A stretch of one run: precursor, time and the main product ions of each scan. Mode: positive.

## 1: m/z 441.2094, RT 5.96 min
idx|Product m/z|intensity [%]
1|97.0643|6
2|109.1030|6
3|123.0406|7
4|123.0800|5
5|137.0549|6
6|137.0959|6
7|155.0076|4
8|157.0170|5
9|161.1366|4
10|179.0672|5
11|181.0468|4
12|181.0829|8
13|209.0782|5
14|225.2226|5
15|237.1093|10
16|243.2308|6
17|251.1253|8
18|253.1419|4
19|255.1150|5
20|268.2660|7
21|269.2674|5
22|297.2464|4
23|298.2448|4
24|299.2581|100
25|300.2606|23
26|311.1488|7

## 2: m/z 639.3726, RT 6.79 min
idx|Product m/z|intensity [%]
1|119.0868|6
2|123.0427|17
3|137.0559|10
4|144.0827|6
5|177.1135|6
6|181.0826|8
7|193.0850|7
8|195.1001|7
9|197.0777|11
10|209.0820|8
11|225.0728|6
12|239.1302|8
13|251.1270|10
14|267.1188|6
15|279.1561|7
16|297.1352|5
17|311.1487|8
18|321.1722|6
19|325.1280|6
20|325.1608|8
21|337.1181|9
22|383.1722|5
23|407.2023|6
24|409.2151|7
25|451.2269|7
26|595.3508|5
27|637.3551|8
28|639.3730|100

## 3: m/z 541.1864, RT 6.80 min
idx|Product m/z|intensity [%]
1|123.0416|3
2|149.0606|3
3|167.0338|41
4|168.0361|5
5|193.0493|78
6|194.0532|7
7|221.0442|100
8|222.0473|15

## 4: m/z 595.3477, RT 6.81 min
idx|Product m/z|intensity [%]
1|89.0590|7
2|123.0417|14
3|133.0877|10
4|137.0586|10
5|144.0735|8
6|177.0882|9
7|179.0688|7
8|181.0784|7
9|193.0822|6
10|195.0996|7
11|209.0782|8
12|235.1256|6
13|237.1073|8
14|251.1207|9
15|253.1048|6
16|279.1225|6
17|293.1364|6
18|295.1125|7
19|349.1560|7
20|351.1723|7
21|353.2614|6
22|407.1996|7
23|409.2206|8
24|451.2235|7
25|593.2502|7
26|593.3594|11
27|593.6767|13
28|595.3501|100

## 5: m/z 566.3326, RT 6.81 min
idx|Product m/z|intensity [%]
1|89.0558|11
2|121.0655|20
3|123.0431|20
4|124.0842|12
5|131.0499|12
6|133.0870|18
7|137.0578|15
8|144.0755|12
9|163.0718|10
10|177.1087|10
11|181.0840|12
12|184.0777|20
13|193.0779|12
14|197.0782|11
15|211.0935|12
16|235.0581|9
17|247.2073|12
18|279.1200|10
19|291.2300|11
20|295.1458|14
21|307.1415|10
22|353.1847|10
23|407.2011|14
24|451.2327|12
25|463.2502|9
26|563.9969|17
27|564.3312|10
28|566.3300|100

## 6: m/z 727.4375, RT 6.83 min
idx|Product m/z|intensity [%]
1|85.1040|1
2|102.0686|1
3|121.0643|2
4|123.0411|4
5|133.0872|6
6|137.0571|3
7|147.0803|2
8|177.1092|2
9|181.0841|2
10|197.0793|3
11|209.0823|1
12|211.0899|2
13|223.0953|2
14|247.2042|3
15|255.1187|1
16|256.1274|2
17|283.1135|2
18|291.2324|1
19|292.2352|1
20|295.1143|2
21|295.1524|2
22|367.1707|2
23|369.1968|2
24|387.1951|1
25|411.2053|2
26|724.4145|2
27|725.4264|2
28|727.4338|100

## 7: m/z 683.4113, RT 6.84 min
idx|Product m/z|intensity [%]
1|89.0592|2
2|97.0641|2
3|115.0772|2
4|121.0653|2
5|123.0424|3
6|133.0859|3
7|137.0588|2
8|163.0731|2
9|164.0811|3
10|181.0854|2
11|193.0846|2
12|197.0757|3
13|209.0796|2
14|211.0956|3
15|221.1174|2
16|223.0943|2
17|239.0889|2
18|247.2017|2
19|251.1303|2
20|253.1053|2
21|255.1198|2
22|269.1307|2
23|291.2338|2
24|327.1387|2
25|557.2960|2
26|680.3844|2
27|681.3398|3
28|683.4097|100

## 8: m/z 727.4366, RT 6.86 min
idx|Product m/z|intensity [%]
1|89.0613|3
2|102.0664|2
3|123.0421|4
4|123.0813|3
5|133.0857|4
6|137.0574|10
7|144.0776|3
8|177.0895|3
9|177.1097|3
10|181.0844|5
11|193.0809|3
12|197.0783|2
13|209.0781|3
14|235.1382|2
15|237.1093|7
16|247.2063|2
17|251.1295|3
18|255.1205|2
19|265.1050|2
20|279.0904|2
21|291.2365|2
22|295.1537|4
23|309.1782|2
24|365.2010|2
25|385.1864|3
26|683.3967|3
27|684.3674|3
28|727.4378|100

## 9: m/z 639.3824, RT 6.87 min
idx|Product m/z|intensity [%]
1|89.0609|2
2|102.0708|2
3|121.0693|2
4|123.0409|5
5|133.0869|3
6|137.0566|4
7|138.0610|2
8|163.1108|2
9|177.1120|2
10|181.0842|2
11|195.1006|3
12|197.0831|2
13|209.0775|4
14|215.1418|2
15|221.1120|2
16|237.1079|2
17|271.1200|2
18|291.2315|3
19|323.1491|2
20|329.1631|2
21|339.1430|2
22|341.1605|2
23|377.2305|2
24|409.2200|2
25|451.2207|2
26|637.3618|2
27|637.4020|2
28|639.3835|100

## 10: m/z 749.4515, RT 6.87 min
idx|Product m/z|intensity [%]
1|89.0615|5
2|123.0383|7
3|133.0828|5
4|137.0568|7
5|137.0993|3
6|146.0938|4
7|163.1082|3
8|169.0845|3
9|177.0896|6
10|181.0810|6
11|197.0800|4
12|211.0934|6
13|223.1264|3
14|237.1098|5
15|253.1091|7
16|255.1228|4
17|293.1370|4
18|369.1949|5
19|385.1848|4
20|394.1985|3
21|397.1889|3
22|421.2248|4
23|477.2375|4
24|683.4141|5
25|683.9077|5
26|746.4213|5
27|747.4000|4
28|749.4458|100

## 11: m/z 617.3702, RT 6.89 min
idx|Product m/z|intensity [%]
1|123.0405|6
2|181.0848|8
3|195.1013|5
4|197.0793|6
5|211.0952|4
6|245.9381|5
7|274.9314|4
8|289.9422|10
9|290.9271|8
10|291.2269|4
11|291.9449|5
12|311.1484|5
13|331.9545|16
14|351.9602|6
15|353.9547|5
16|373.9696|7
17|391.9753|8
18|393.9724|23
19|413.9773|22
20|415.9728|18
21|455.9861|22
22|457.9792|7
23|475.9954|19
24|477.9901|40
25|540.0059|89
26|558.0144|42
27|615.3531|6
28|617.3692|100

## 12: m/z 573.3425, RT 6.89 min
idx|Product m/z|intensity [%]
1|91.0559|5
2|121.0634|9
3|123.0418|11
4|137.0561|5
5|147.0780|6
6|165.0860|5
7|179.0694|10
8|181.0829|9
9|193.0804|7
10|195.0996|5
11|197.0780|9
12|209.0800|7
13|211.0964|7
14|219.0769|5
15|237.1106|7
16|239.1248|6
17|247.2062|7
18|251.1281|6
19|255.1171|10
20|269.1350|5
21|295.1505|5
22|323.1454|6
23|325.1617|6
24|385.1867|6
25|570.3185|6
26|571.3196|5
27|571.3994|7
28|573.3440|100

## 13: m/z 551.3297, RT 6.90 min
idx|Product m/z|intensity [%]
1|121.0667|25
2|123.0403|100
3|130.0399|21
4|137.0585|25
5|163.0749|24
6|167.0317|33
7|181.0541|43
8|181.0822|32
9|183.0663|21
10|191.0639|27
11|193.0849|47
12|195.0975|39
13|197.0784|24
14|209.0777|21
15|221.0447|21
16|229.1543|25
17|237.1122|23
18|247.2045|20
19|249.1104|22
20|251.1220|33
21|271.1113|23
22|295.1505|47
23|307.1542|25
24|311.1570|22
25|451.2084|20
26|549.2591|32
27|549.3052|39
28|549.3564|41

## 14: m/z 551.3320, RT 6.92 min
idx|Product m/z|intensity [%]
1|113.0601|43
2|121.0596|84
3|121.1030|51
4|123.0423|56
5|137.0568|50
6|164.0829|46
7|171.0354|42
8|193.0822|60
9|207.0697|65
10|209.0753|100
11|211.0938|56
12|221.0443|87
13|237.1108|43
14|253.1052|58
15|265.1092|48
16|267.1152|63
17|277.1394|46
18|291.1578|54
19|307.1317|47
20|321.2410|68
21|339.1471|43
22|373.2342|45
23|419.2155|50
24|509.2419|57
25|523.2363|44
26|523.2773|55
27|549.2697|49
28|549.3666|51

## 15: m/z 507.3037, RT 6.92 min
idx|Product m/z|intensity [%]
1|97.0632|26
2|104.1062|26
3|121.0630|30
4|123.0409|60
5|139.0051|46
6|149.0960|26
7|155.0685|30
8|165.0903|29
9|169.0860|28
10|179.1067|35
11|184.0720|100
12|195.1036|32
13|209.0741|43
14|229.0692|28
15|237.1086|40
16|239.0954|26
17|251.1258|42
18|263.1257|32
19|267.1232|34
20|281.1206|28
21|291.2393|26
22|505.2668|28
23|505.3420|48

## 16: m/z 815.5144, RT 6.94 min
idx|Product m/z|intensity [%]
1|123.0415|3
2|151.0753|2
3|177.0872|2
4|179.0681|2
5|195.0985|2
6|197.0783|4
7|211.0913|3
8|225.0697|2
9|237.1052|4
10|239.0849|2
11|255.1214|3
12|259.0851|2
13|269.1378|2
14|291.1230|1
15|293.1409|2
16|295.1469|3
17|305.1426|2
18|307.1590|2
19|325.1648|2
20|343.1725|2
21|353.2081|2
22|385.1911|3
23|399.2063|2
24|403.1878|2
25|425.2169|2
26|439.2294|2
27|471.2159|2
28|815.5161|100

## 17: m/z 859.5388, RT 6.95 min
idx|Product m/z|intensity [%]
1|121.0631|4
2|123.0427|9
3|163.0711|4
4|193.0886|4
5|195.0653|4
6|195.0993|5
7|197.0777|7
8|207.0984|4
9|211.0926|7
10|237.1125|6
11|251.1256|5
12|253.1008|5
13|253.1401|4
14|255.1221|5
15|267.1189|5
16|297.1299|4
17|353.1699|4
18|383.2069|3
19|385.1775|5
20|423.1955|4
21|427.2319|4
22|443.2229|6
23|455.2281|4
24|465.2183|4
25|481.2400|4
26|499.2495|4
27|530.2703|3
28|859.5421|100

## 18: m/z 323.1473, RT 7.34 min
idx|Product m/z|intensity [%]
1|109.0648|48
2|119.0854|36
3|121.1020|29
4|123.0414|49
5|123.0800|95
6|175.1120|29
7|186.2225|100
8|193.0870|43
9|209.0772|39
10|237.1122|32
11|321.1349|58
12|323.1447|67

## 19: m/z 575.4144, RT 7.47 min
idx|Product m/z|intensity [%]
1|123.0409|17
2|123.0793|3
3|137.0561|6
4|161.1338|2
5|163.0737|3
6|167.0742|3
7|179.0637|3
8|181.0834|11
9|195.0986|5
10|197.0794|9
11|207.1042|3
12|209.0794|3
13|211.0967|3
14|213.1069|3
15|231.1374|3
16|237.1046|3
17|252.1250|3
18|253.1423|4
19|255.1229|6
20|295.1505|6
21|305.1403|3
22|311.1524|3
23|351.1849|2
24|369.1917|3
25|451.3162|2
26|573.2971|3
27|573.4205|6
28|575.4132|100

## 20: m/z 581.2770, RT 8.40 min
idx|Product m/z|intensity [%]
1|121.0612|8
2|123.0414|11
3|123.0808|9
4|163.0753|9
5|195.0979|9
6|197.0782|9
7|207.0976|8
8|209.0785|14
9|211.0952|8
10|221.1134|12
11|223.0943|15
12|249.1096|8
13|251.1254|13
14|263.1287|9
15|267.1194|8
16|279.1188|8
17|281.1370|9
18|291.1525|8
19|293.1689|9
20|295.1508|19
21|323.1429|12
22|335.1811|11
23|353.1562|8
24|550.2581|22
25|553.2756|12
26|579.3860|14
27|579.4276|11
28|581.2751|100

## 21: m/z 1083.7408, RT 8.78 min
idx|Product m/z|intensity [%]
1|123.0416|7
2|179.0682|4
3|181.0809|5
4|193.0816|5
5|195.0985|4
6|197.0766|9
7|211.0947|4
8|223.0921|4
9|238.1104|4
10|254.1126|4
11|267.1199|4
12|295.1515|4
13|307.1506|4
14|313.1703|5
15|323.1464|5
16|351.1734|4
17|443.2156|5
18|475.2091|4
19|501.2290|4
20|579.2985|5
21|737.5002|3
22|1081.6865|7
23|1083.7411|100

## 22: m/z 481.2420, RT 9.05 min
idx|Product m/z|intensity [%]
1|109.1012|22
2|123.0417|96
3|123.0795|38
4|137.0571|43
5|165.0532|22
6|177.0880|30
7|179.0679|25
8|181.0827|47
9|183.0636|21
10|195.1000|43
11|209.0801|21
12|221.1147|33
13|223.0920|27
14|235.0923|33
15|235.1300|38
16|237.1080|50
17|251.1262|26
18|255.1184|20
19|267.1185|30
20|277.1402|24
21|279.1564|32
22|293.1335|27
23|295.1491|36
24|307.1481|32
25|309.1285|23
26|479.2504|34
27|479.3499|100
28|481.2478|36

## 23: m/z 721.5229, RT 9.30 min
idx|Product m/z|intensity [%]
1|123.0412|5
2|123.0814|2
3|137.0568|2
4|177.0883|2
5|179.0667|3
6|179.1035|2
7|181.0820|3
8|193.0847|2
9|195.0986|3
10|197.0783|5
11|198.0858|2
12|209.0753|2
13|211.0952|3
14|223.0918|2
15|237.1095|4
16|253.1048|2
17|253.1387|2
18|255.1198|4
19|295.1517|3
20|323.1475|2
21|329.1564|2
22|343.1681|2
23|369.1853|2
24|387.1988|2
25|538.5221|2
26|719.4779|3
27|719.5469|3
28|721.5227|100

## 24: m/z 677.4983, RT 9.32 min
idx|Product m/z|intensity [%]
1|123.0415|5
2|137.0587|3
3|179.1037|2
4|181.0825|3
5|193.0834|3
6|195.0938|2
7|197.0786|6
8|209.0781|5
9|237.1085|3
10|255.1180|3
11|271.1142|2
12|281.1346|2
13|295.1516|3
14|313.1642|2
15|321.3144|2
16|325.1602|2
17|329.1577|3
18|330.1512|2
19|338.3429|3
20|385.1794|2
21|494.4926|5
22|495.4936|2
23|536.5043|8
24|537.5051|2
25|538.5185|5
26|539.5256|2
27|675.4875|4
28|677.4976|100

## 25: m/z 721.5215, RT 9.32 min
idx|Product m/z|intensity [%]
1|123.0414|4
2|137.0584|3
3|177.0871|3
4|181.0851|2
5|193.0825|2
6|195.1026|3
7|197.0779|3
8|209.0783|3
9|221.1144|3
10|223.0911|2
11|237.1111|3
12|239.0906|2
13|251.1239|2
14|255.1193|3
15|271.1184|2
16|281.1448|2
17|295.1506|2
18|329.1555|3
19|341.1576|2
20|365.1921|2
21|385.1852|2
22|415.1949|2
23|538.5211|3
24|539.5219|2
25|718.5133|2
26|719.3348|2
27|719.5175|3
28|721.5217|100

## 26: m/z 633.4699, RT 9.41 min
idx|Product m/z|intensity [%]
1|109.1022|2
2|123.0419|8
3|137.0547|3
4|177.0874|3
5|181.0837|9
6|195.1004|3
7|197.0798|8
8|209.0798|6
9|211.0967|3
10|223.0937|5
11|235.1328|3
12|237.1079|5
13|239.1253|3
14|255.1191|4
15|269.1337|3
16|271.1134|3
17|295.1530|3
18|311.1471|4
19|313.1601|4
20|327.1417|3
21|329.1563|11
22|349.1602|2
23|493.4276|3
24|494.4940|5
25|631.3287|3
26|631.4625|6
27|631.5159|4
28|633.4712|100

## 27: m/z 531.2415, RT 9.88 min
idx|Product m/z|intensity [%]
1|123.0426|52
2|137.0565|19
3|165.0541|14
4|181.0846|29
5|193.0846|19
6|195.0976|13
7|197.0790|39
8|209.0763|18
9|211.0944|17
10|223.0942|12
11|235.1279|10
12|237.1095|17
13|251.0882|10
14|251.1282|10
15|253.1387|13
16|255.1209|28
17|267.1237|28
18|269.1363|14
19|271.1158|17
20|283.1198|10
21|295.1539|15
22|311.1482|15
23|325.1662|13
24|329.1571|14
25|529.2544|16
26|529.3148|10
27|529.4601|100
28|531.2408|11

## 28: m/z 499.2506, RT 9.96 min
idx|Product m/z|intensity [%]
1|121.0622|18
2|123.0411|100
3|137.0571|48
4|139.0718|15
5|163.0744|25
6|177.0890|15
7|179.0680|31
8|179.1045|22
9|181.0826|64
10|183.0629|17
11|193.0826|27
12|195.0992|51
13|197.0782|42
14|209.0765|24
15|221.1138|17
16|223.0931|28
17|235.1303|35
18|237.1094|50
19|239.0900|17
20|251.1236|27
21|255.1181|31
22|267.1204|22
23|295.1531|30
24|309.1673|21
25|311.1433|17
26|369.1888|20
27|497.2742|28
28|499.2573|21

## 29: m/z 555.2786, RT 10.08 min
idx|Product m/z|intensity [%]
1|123.0418|100
2|137.0577|42
3|163.0729|22
4|164.0780|18
5|179.0678|34
6|181.0838|74
7|193.0828|21
8|195.0975|35
9|197.0780|41
10|209.0786|28
11|211.0948|19
12|223.0945|24
13|235.1309|23
14|237.1080|71
15|251.1269|44
16|253.1050|22
17|253.1390|33
18|255.1199|35
19|267.1194|28
20|277.1416|21
21|281.1353|18
22|283.1195|26
23|295.1511|52
24|311.1459|33
25|536.5033|19
26|552.6326|18
27|553.2892|24
28|555.2805|32

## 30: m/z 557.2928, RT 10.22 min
idx|Product m/z|intensity [%]
1|123.0414|100
2|137.0567|32
3|165.0533|20
4|177.0904|20
5|179.0671|26
6|181.0835|50
7|183.0638|20
8|193.0839|32
9|195.0991|48
10|197.0798|31
11|209.0794|20
12|223.0954|25
13|235.1290|18
14|237.1089|53
15|251.1274|20
16|253.1052|17
17|253.1403|17
18|255.1198|33
19|293.1349|17
20|295.1509|32
21|309.1669|19
22|311.1476|25
23|313.1672|18
24|329.1527|19
25|369.1904|19
26|538.5132|19
27|555.2799|24
28|557.2928|18

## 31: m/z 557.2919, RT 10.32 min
idx|Product m/z|intensity [%]
1|121.0619|22
2|123.0419|100
3|137.0582|44
4|179.0669|17
5|179.1047|18
6|181.0833|69
7|195.1000|42
8|197.0794|41
9|209.0765|38
10|221.1129|22
11|223.0953|36
12|235.1307|25
13|237.1098|65
14|239.0886|16
15|251.0878|19
16|251.1251|27
17|253.1035|17
18|253.1399|20
19|255.1202|38
20|267.1197|24
21|295.1509|33
22|309.1665|17
23|311.1474|37
24|313.1589|25
25|329.1557|19
26|555.2819|26
27|555.3098|27
28|557.2980|23

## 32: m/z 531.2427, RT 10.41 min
idx|Product m/z|intensity [%]
1|123.0414|100
2|137.0564|44
3|179.0684|28
4|179.1044|14
5|181.0842|51
6|183.0612|26
7|193.0820|29
8|195.0998|26
9|197.0782|49
10|209.0765|43
11|211.0947|36
12|221.1165|18
13|237.1087|29
14|239.1276|14
15|253.1030|28
16|253.1443|19
17|255.1234|52
18|265.1427|14
19|267.1205|30
20|269.1391|17
21|281.1387|14
22|311.1469|16
23|325.1639|17
24|329.1590|14
25|473.3913|16
26|529.2703|16
27|529.3483|19
28|529.4327|25

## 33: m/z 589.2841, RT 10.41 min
idx|Product m/z|intensity [%]
1|123.0417|100
2|137.0579|56
3|163.0733|17
4|165.0511|18
5|179.0692|25
6|179.1068|19
7|181.0840|56
8|183.0636|20
9|195.0977|41
10|197.0784|46
11|209.0792|18
12|211.0943|30
13|237.1088|38
14|251.1266|18
15|253.1023|16
16|253.1394|18
17|255.1203|47
18|267.1174|20
19|271.1145|21
20|295.1489|18
21|311.1441|26
22|325.1609|17
23|329.1558|48
24|587.3053|20
25|587.4532|30
26|587.5081|20
27|587.5461|21
28|589.2895|29

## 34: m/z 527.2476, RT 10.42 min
idx|Product m/z|intensity [%]
1|121.0612|27
2|123.0415|100
3|137.0572|29
4|163.0728|16
5|165.0890|16
6|179.0689|21
7|179.1044|20
8|181.0826|44
9|183.0643|20
10|193.0836|23
11|195.0991|28
12|197.0806|32
13|207.0963|16
14|209.0785|35
15|221.1155|23
16|223.0937|28
17|235.1270|22
18|237.1094|46
19|251.1272|17
20|253.1058|17
21|255.1202|19
22|267.1214|36
23|283.1163|27
24|284.2948|15
25|295.1519|34
26|339.1747|17
27|508.5080|19
28|525.2726|18

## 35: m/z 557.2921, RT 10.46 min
idx|Product m/z|intensity [%]
1|123.0415|100
2|137.0569|35
3|177.0893|25
4|179.0661|22
5|179.1050|19
6|181.0837|69
7|195.0994|65
8|197.0788|45
9|209.0780|41
10|221.1167|19
11|223.0932|25
12|235.1307|26
13|237.1110|47
14|239.1242|17
15|251.1264|26
16|253.1034|21
17|253.1410|22
18|255.1205|31
19|267.1214|17
20|269.1334|17
21|293.1704|18
22|295.1530|35
23|309.1644|19
24|311.1444|26
25|313.1627|19
26|329.1570|24
27|555.3076|19
28|557.2985|29

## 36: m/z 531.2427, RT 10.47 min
idx|Product m/z|intensity [%]
1|123.0413|100
2|137.0563|64
3|138.0639|21
4|139.0737|16
5|165.0519|28
6|179.0688|21
7|181.0822|52
8|183.0623|19
9|193.0846|26
10|195.1018|24
11|197.0782|58
12|209.0768|25
13|211.0938|24
14|223.0936|16
15|225.0740|20
16|237.1091|42
17|239.0866|20
18|251.0873|19
19|253.1030|20
20|255.1197|65
21|267.1212|23
22|269.1387|19
23|311.1428|20
24|325.1624|20
25|339.1748|15
26|529.2567|25
27|529.4169|27
28|529.4514|40

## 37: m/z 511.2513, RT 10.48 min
idx|Product m/z|intensity [%]
1|121.0634|22
2|123.0417|100
3|137.0589|46
4|165.0516|23
5|177.0885|37
6|179.0677|23
7|181.0836|51
8|191.0666|20
9|193.0829|40
10|195.1015|29
11|197.0772|28
12|209.0787|67
13|221.1167|25
14|223.0952|26
15|235.1278|19
16|237.1099|42
17|251.0895|29
18|251.1246|41
19|254.2465|34
20|265.1018|23
21|267.1205|46
22|282.2799|65
23|283.1150|20
24|295.1512|31
25|325.1593|30
26|509.2585|21
27|509.3028|22
28|511.2575|29

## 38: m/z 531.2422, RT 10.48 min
idx|Product m/z|intensity [%]
1|121.0615|22
2|123.0415|100
3|137.0566|74
4|165.0528|18
5|179.0692|25
6|181.0835|47
7|183.0621|29
8|193.0834|46
9|195.0998|30
10|197.0778|36
11|209.0806|32
12|211.0932|32
13|223.0932|25
14|237.1085|22
15|251.0897|17
16|251.1251|20
17|255.1192|69
18|265.1403|17
19|267.1219|36
20|269.1344|18
21|281.1378|18
22|283.1147|21
23|325.1616|19
24|329.1569|17
25|529.2638|30
26|529.3533|19
27|529.4205|27
28|529.4540|30

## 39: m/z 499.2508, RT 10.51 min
idx|Product m/z|intensity [%]
1|123.0409|100
2|137.0565|47
3|165.0533|20
4|177.0891|20
5|179.0657|22
6|179.1030|28
7|181.0834|82
8|183.0627|34
9|193.0836|21
10|195.1001|65
11|197.0794|43
12|209.0784|30
13|211.0892|19
14|221.1138|23
15|223.0921|24
16|235.1285|28
17|237.1103|62
18|251.1261|27
19|253.1413|22
20|255.1190|45
21|267.1198|18
22|293.1328|18
23|295.1508|45
24|309.1661|20
25|325.1609|20
26|369.1876|23
27|497.2745|16
28|499.2505|28

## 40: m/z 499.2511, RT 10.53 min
idx|Product m/z|intensity [%]
1|121.0620|20
2|123.0411|80
3|137.0571|54
4|165.0516|21
5|179.0667|26
6|179.1036|19
7|181.0832|100
8|183.0624|36
9|193.0845|33
10|195.0991|60
11|197.0788|47
12|209.0769|42
13|223.0948|60
14|235.1314|24
15|237.1095|72
16|239.0877|16
17|251.1265|34
18|253.1051|31
19|253.1411|16
20|255.1198|67
21|267.1195|34
22|295.1508|40
23|309.1660|28
24|311.1472|16
25|325.1599|26
26|369.1895|25
27|497.2693|33
28|499.2530|27

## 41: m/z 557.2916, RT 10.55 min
idx|Product m/z|intensity [%]
1|121.0622|22
2|123.0421|100
3|137.0575|52
4|177.0903|22
5|179.1036|25
6|181.0826|76
7|183.0614|24
8|193.0823|31
9|195.0986|41
10|197.0793|37
11|209.0790|48
12|221.1153|23
13|223.0929|29
14|235.1307|28
15|237.1085|49
16|239.1274|22
17|251.1239|25
18|253.1063|22
19|253.1418|19
20|255.1185|46
21|295.1503|43
22|309.1623|22
23|311.1472|28
24|313.1633|29
25|329.1556|23
26|555.2781|20
27|555.3078|25
28|557.2910|40

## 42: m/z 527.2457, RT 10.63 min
idx|Product m/z|intensity [%]
1|123.0416|100
2|137.0557|39
3|151.0718|17
4|179.0669|31
5|179.1055|18
6|181.0844|52
7|191.0676|15
8|193.0810|23
9|197.0775|39
10|205.0870|16
11|207.0975|26
12|209.0783|45
13|211.0951|21
14|223.0941|34
15|235.1315|29
16|237.1114|36
17|239.0870|21
18|251.1237|28
19|253.1002|20
20|253.1400|21
21|265.1041|16
22|267.1198|35
23|279.1577|24
24|283.1137|22
25|295.1522|32
26|311.1454|16
27|325.1633|19
28|525.2944|16

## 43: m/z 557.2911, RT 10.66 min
idx|Product m/z|intensity [%]
1|123.0419|100
2|137.0567|33
3|165.0504|24
4|177.0863|24
5|179.0677|24
6|179.1035|26
7|181.0833|96
8|193.0824|32
9|195.0979|33
10|197.0791|36
11|209.0771|31
12|211.0936|22
13|223.0933|27
14|235.1295|21
15|237.1085|64
16|251.1244|34
17|253.1043|26
18|253.1417|26
19|255.1195|41
20|267.1209|24
21|293.1372|21
22|295.1153|21
23|295.1513|29
24|309.1696|38
25|311.1497|20
26|313.1609|22
27|555.3119|38
28|557.2906|34

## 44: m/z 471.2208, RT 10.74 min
idx|Product m/z|intensity [%]
1|121.0639|21
2|123.0417|100
3|137.0578|33
4|165.0514|15
5|177.0870|17
6|179.0661|28
7|179.1042|31
8|181.0842|53
9|183.0630|26
10|193.0826|33
11|195.0985|28
12|197.0780|42
13|207.0995|13
14|209.0777|66
15|221.1138|18
16|223.0930|47
17|237.1104|33
18|239.0854|18
19|253.1031|23
20|255.1200|40
21|267.1208|23
22|283.1120|16
23|295.1492|15
24|311.1443|15
25|325.1633|17
26|341.1552|23
27|469.2405|23
28|469.3093|24

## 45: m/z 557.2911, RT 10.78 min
idx|Product m/z|intensity [%]
1|121.0622|27
2|123.0413|100
3|137.0574|65
4|165.0542|32
5|177.0883|38
6|179.0695|32
7|179.1043|27
8|181.0828|79
9|183.0632|29
10|193.0827|37
11|195.0991|64
12|197.0791|57
13|209.0774|52
14|211.0948|30
15|223.0932|35
16|235.1314|32
17|237.1089|69
18|239.0921|22
19|251.1255|37
20|253.1401|33
21|255.1215|35
22|269.1360|22
23|279.1604|22
24|295.1496|45
25|309.1674|24
26|311.1444|30
27|555.2797|31
28|557.2877|25

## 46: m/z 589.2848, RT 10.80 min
idx|Product m/z|intensity [%]
1|123.0416|100
2|137.0569|54
3|163.0728|19
4|165.0535|20
5|179.0679|21
6|181.0834|71
7|183.0624|20
8|193.0827|37
9|195.0993|51
10|197.0775|55
11|209.0805|31
12|211.0938|37
13|223.0927|22
14|235.1300|20
15|237.1093|43
16|239.1236|20
17|251.1254|24
18|253.1039|21
19|255.1199|63
20|269.1349|36
21|271.1182|24
22|283.1165|23
23|295.1535|35
24|311.1443|41
25|329.1575|50
26|587.2948|24
27|587.4376|26
28|587.5422|21

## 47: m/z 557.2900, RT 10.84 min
idx|Product m/z|intensity [%]
1|123.0413|100
2|137.0564|37
3|165.0518|24
4|177.0893|22
5|179.0674|22
6|179.1035|24
7|181.0825|67
8|183.0634|23
9|193.0840|33
10|195.0981|56
11|197.0769|52
12|209.0798|40
13|211.0938|20
14|221.1163|25
15|223.0927|30
16|235.1287|26
17|237.1106|48
18|239.1253|26
19|251.1232|26
20|253.1031|24
21|253.1383|20
22|255.1204|43
23|267.1189|25
24|295.1519|42
25|311.1454|33
26|313.1632|20
27|555.2786|28
28|557.2933|29

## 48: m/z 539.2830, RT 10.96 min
idx|Product m/z|intensity [%]
1|123.0417|100
2|137.0553|22
3|177.0887|30
4|179.0660|30
5|179.1049|18
6|181.0845|75
7|193.0841|19
8|195.0990|36
9|197.0793|20
10|209.0776|23
11|211.0932|20
12|223.0934|37
13|235.1299|39
14|237.1110|58
15|239.0877|18
16|239.1235|18
17|251.1249|31
18|253.1063|20
19|277.1429|18
20|293.1329|18
21|295.1527|55
22|307.1535|28
23|309.1687|22
24|335.1842|20
25|409.2168|17
26|537.2658|28
27|537.3101|21
28|539.2861|33

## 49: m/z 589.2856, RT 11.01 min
idx|Product m/z|intensity [%]
1|123.0414|100
2|137.0588|27
3|165.0526|16
4|179.0645|16
5|181.0824|65
6|183.0619|22
7|193.0834|19
8|195.0998|47
9|197.0786|58
10|209.0789|37
11|211.0924|30
12|223.0952|23
13|237.1102|54
14|239.1254|19
15|251.1270|19
16|253.1035|21
17|255.1197|48
18|267.1179|21
19|269.1349|23
20|283.1167|19
21|295.1491|21
22|311.1482|17
23|329.1585|50
24|343.1699|18
25|587.3032|20
26|587.3830|17
27|587.4663|22
28|587.5375|17

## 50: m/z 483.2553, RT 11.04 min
idx|Product m/z|intensity [%]
1|121.0619|23
2|123.0411|100
3|137.0567|33
4|163.0731|27
5|177.0885|27
6|179.0670|36
7|181.0819|73
8|183.0632|21
9|193.0836|26
10|195.0985|41
11|209.0780|32
12|221.1154|31
13|223.0931|38
14|235.1289|45
15|237.1114|96
16|239.0858|21
17|251.1251|28
18|253.1407|18
19|255.1177|23
20|267.1208|22
21|291.1595|17
22|293.1373|23
23|295.1503|43
24|311.1461|21
25|323.1490|20
26|481.2391|38
27|481.2725|38
28|483.2561|31

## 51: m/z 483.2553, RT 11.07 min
idx|Product m/z|intensity [%]
1|121.0634|23
2|123.0419|100
3|137.0582|27
4|163.0724|26
5|165.0525|21
6|179.0675|28
7|179.1051|27
8|181.0823|77
9|193.0838|37
10|195.0998|44
11|197.0772|29
12|209.0778|42
13|221.1151|29
14|223.0931|40
15|235.1298|37
16|237.1102|92
17|251.1259|41
18|253.1395|20
19|255.1204|23
20|267.1180|22
21|277.1393|19
22|279.1572|22
23|295.1486|47
24|309.1311|19
25|351.1763|27
26|353.1940|27
27|481.2430|40
28|483.2523|34

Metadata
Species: Ceratotherium simum simum
Instrument: maXis
Preparation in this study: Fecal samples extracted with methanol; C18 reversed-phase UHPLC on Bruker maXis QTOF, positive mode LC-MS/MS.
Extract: methanol
Material: feces
Method: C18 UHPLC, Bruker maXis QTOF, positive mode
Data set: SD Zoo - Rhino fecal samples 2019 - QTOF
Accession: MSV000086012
